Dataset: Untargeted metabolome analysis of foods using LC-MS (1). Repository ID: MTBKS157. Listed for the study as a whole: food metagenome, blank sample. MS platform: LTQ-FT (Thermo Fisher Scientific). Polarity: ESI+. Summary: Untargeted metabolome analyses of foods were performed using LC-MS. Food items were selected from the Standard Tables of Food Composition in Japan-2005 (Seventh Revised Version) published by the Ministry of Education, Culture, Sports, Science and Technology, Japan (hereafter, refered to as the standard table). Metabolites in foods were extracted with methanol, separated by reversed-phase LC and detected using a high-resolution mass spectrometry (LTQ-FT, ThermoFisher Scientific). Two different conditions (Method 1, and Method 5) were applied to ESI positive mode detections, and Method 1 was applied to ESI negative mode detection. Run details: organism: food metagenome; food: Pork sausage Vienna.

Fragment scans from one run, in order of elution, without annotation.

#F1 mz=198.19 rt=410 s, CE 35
>30%:
156.950
5-30%:
68.932,71.004,81.040,82.912,84.934,93.052,94.917,96.888,99.863,106.924,111.015,113.100,114.084,125.069,135.111,142.161,152.118,162.136,163.095,180.105
<5%:
181.069

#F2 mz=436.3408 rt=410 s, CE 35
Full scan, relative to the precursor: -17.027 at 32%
>30%:
391.025
5-30%:
167.099,390.410
<5%:
417.819,418.797

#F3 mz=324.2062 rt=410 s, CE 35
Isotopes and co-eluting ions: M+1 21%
>30%:
269.282

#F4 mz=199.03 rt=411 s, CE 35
>30%:
157.921,180.981
5-30%:
68.945,82.022,84.021,92.936,95.081,96.989,107.080,120.898,124.888,126.106,155.022,157.185,163.204
<5%:
96.015,191.801

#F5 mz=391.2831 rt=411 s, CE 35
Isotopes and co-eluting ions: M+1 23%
>30%:
148.928,278.806,279.898
5-30%:
260.179,260.805,261.803,351.394,357.087

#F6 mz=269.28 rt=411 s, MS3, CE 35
>30%:
213.025
5-30%:
211.999,253.142

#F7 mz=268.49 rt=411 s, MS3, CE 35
>30%:
212.014,213.150
5-30%:
253.242
<5%:
167.031

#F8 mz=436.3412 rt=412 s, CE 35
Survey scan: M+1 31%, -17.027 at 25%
>30%:
391.040
5-30%:
417.836,419.209
<5%:
260.711

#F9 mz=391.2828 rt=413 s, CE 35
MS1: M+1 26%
>30%:
148.948,346.198,351.103
5-30%:
167.081,230.153,261.910,280.039
<5%:
375.132

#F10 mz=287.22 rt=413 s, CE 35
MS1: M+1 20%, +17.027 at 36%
>30%:
201.160,201.970,202.983,269.287
5-30%:
112.863,128.897,134.953,160.878,163.164,173.091,183.034,187.133,199.210,204.247,213.163,224.758,229.100,230.952,240.838,256.229,257.293,267.827

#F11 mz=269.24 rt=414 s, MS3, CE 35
>30%:
212.084,213.144
5-30%:
253.194
<5%:
185.106

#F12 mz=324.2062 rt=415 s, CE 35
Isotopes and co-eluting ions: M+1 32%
>30%:
269.154
5-30%:
268.255

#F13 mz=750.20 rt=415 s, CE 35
>30%:
708.653
5-30%:
659.609
<5%:
735.356,747.432

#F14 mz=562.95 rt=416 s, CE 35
>30%:
474.773,517.208,521.552,526.995,544.789
5-30%:
198.168

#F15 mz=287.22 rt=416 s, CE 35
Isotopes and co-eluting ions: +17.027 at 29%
>30%:
136.073,148.808,174.183,225.098,245.840,269.312,271.057
5-30%:
175.118,260.044,269.997

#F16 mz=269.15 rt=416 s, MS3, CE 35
>30%:
212.221,213.139
5-30%:
253.049

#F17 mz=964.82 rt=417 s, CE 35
>30%:
947.411,955.567

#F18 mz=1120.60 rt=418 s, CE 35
>30%:
655.008
5-30%:
890.255

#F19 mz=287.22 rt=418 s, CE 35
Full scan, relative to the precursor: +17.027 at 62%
>30%:
199.064,201.060,202.046,222.898,269.098
5-30%:
124.884,137.087,145.990,174.944,183.122,188.093,189.179,212.900,214.838,217.237,225.170,227.227,229.242,242.097,245.789,269.931,275.317

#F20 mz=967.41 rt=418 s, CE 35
>30%:
535.852

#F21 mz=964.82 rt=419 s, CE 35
>30%:
854.411

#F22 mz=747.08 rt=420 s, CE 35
>30%:
657.470
5-30%:
346.273

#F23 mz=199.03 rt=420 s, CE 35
>30%:
82.975,157.979,162.958,181.073
5-30%:
96.975,99.063,99.954,106.949,107.921,114.019,125.033,164.129,168.891
<5%:
86.931,96.051,121.041,135.100,152.153,157.179,172.107

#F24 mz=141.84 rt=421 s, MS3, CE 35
>30%:
97.860
5-30%:
113.924

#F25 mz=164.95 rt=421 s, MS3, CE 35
>30%:
146.942
5-30%:
129.033

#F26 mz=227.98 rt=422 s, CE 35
>30%:
186.904
5-30%:
210.055

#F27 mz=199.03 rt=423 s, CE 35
>30%:
158.059
5-30%:
78.909,82.893,86.096,93.037,96.934,99.968,110.925,111.998,122.006,129.133,135.062,136.869,163.103,181.074,182.102
<5%:
84.027,112.982,123.026,135.963,139.133

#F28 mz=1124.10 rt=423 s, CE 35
>30%:
374.719,582.466,1018.812,1106.822

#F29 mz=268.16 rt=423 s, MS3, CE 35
>30%:
212.033
5-30%:
252.166

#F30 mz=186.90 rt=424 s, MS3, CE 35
>30%:
124.937,142.908,145.883
5-30%:
114.828,163.852
<5%:
81.101,168.858

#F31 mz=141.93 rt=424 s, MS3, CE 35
>30%:
97.920
5-30%:
113.740

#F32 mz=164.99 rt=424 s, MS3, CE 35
>30%:
146.896
5-30%:
129.011
<5%:
136.989

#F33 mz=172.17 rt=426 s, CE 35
>30%:
130.922
5-30%:
153.901
<5%:
125.978,151.121

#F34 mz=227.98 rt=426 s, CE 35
>30%:
186.911
5-30%:
210.087

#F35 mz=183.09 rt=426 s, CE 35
>30%:
141.930,146.931,164.957
5-30%:
129.002

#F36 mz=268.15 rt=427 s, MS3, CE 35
>30%:
212.048
5-30%:
252.140

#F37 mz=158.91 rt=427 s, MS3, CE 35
>30%:
96.908
5-30%:
114.937
<5%:
112.982,124.781

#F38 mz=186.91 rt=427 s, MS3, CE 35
>30%:
125.008,145.890
5-30%:
96.978,114.844,128.890,142.989,163.801

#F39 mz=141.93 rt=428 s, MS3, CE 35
>30%:
97.811
5-30%:
113.870
<5%:
74.217

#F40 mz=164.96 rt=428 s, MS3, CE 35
>30%:
146.911
5-30%:
109.038,110.697,128.867
<5%:
87.037

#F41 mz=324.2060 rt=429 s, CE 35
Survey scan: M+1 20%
>30%:
268.210

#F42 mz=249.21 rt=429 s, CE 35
>30%:
172.931
5-30%:
114.865,116.962,174.819,231.136

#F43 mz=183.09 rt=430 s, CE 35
>30%:
141.837,146.897,164.913
5-30%:
128.957

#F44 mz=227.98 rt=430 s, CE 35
>30%:
186.884
5-30%:
186.190
<5%:
205.225

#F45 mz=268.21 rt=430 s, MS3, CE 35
>30%:
212.031
5-30%:
252.103

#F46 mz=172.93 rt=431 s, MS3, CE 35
>30%:
115.032,117.032
5-30%:
58.853

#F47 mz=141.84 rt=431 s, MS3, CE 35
>30%:
97.840
5-30%:
113.844

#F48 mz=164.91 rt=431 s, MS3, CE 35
>30%:
146.945
5-30%:
121.179,129.106
<5%:
136.919

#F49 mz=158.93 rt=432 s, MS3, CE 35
>30%:
96.866
5-30%:
114.845

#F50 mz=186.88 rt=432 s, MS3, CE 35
>30%:
114.817,124.918,142.905,145.872
5-30%:
96.818,163.742
<5%:
58.164

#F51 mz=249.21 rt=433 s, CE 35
>30%:
114.841,172.896
5-30%:
174.890,230.956
<5%:
202.975

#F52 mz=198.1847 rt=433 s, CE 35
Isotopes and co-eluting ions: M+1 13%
>30%:
80.987,82.946,92.863,94.990,97.010,107.099,156.913,180.045
5-30%:
84.938,85.918,100.004,105.143,109.049,114.082,120.954,123.135,125.033,135.106,138.063,142.047,152.014,167.859

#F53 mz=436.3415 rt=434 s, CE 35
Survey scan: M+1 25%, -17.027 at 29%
>30%:
391.167
5-30%:
260.230,279.082,416.078,417.842,424.459
<5%:
382.932,394.933,403.277

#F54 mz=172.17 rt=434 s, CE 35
>30%:
130.846,154.098
5-30%:
143.915
<5%:
113.110

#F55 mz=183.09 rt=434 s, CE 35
>30%:
141.827,146.854,164.966
5-30%:
128.974

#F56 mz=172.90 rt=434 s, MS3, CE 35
>30%:
73.906,116.962,161.275

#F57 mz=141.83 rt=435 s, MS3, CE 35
>30%:
97.757
5-30%:
113.907

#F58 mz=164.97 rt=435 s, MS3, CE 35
>30%:
146.910
5-30%:
128.917,137.068
<5%:
109.256,131.238

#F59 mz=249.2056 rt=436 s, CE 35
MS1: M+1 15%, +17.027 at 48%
>30%:
114.909,172.991
5-30%:
174.993,231.046
<5%:
193.109

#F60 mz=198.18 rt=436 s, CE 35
>30%:
67.041,80.956,82.887,92.878,94.876,96.967,99.903,110.993,113.910,121.041,125.096,127.966,139.018,156.963,180.027,181.170
5-30%:
68.898,72.009,107.047,123.883,155.058,170.125

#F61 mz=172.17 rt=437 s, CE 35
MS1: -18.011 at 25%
>30%:
130.823
5-30%:
125.863,148.917,154.112

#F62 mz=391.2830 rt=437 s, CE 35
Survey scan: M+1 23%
>30%:
149.087,150.014,279.158,279.978
5-30%:
167.047,167.858,262.073,303.774,350.943,354.215

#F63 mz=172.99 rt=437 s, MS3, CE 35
>30%:
116.723
5-30%:
58.944,115.197
<5%:
152.125
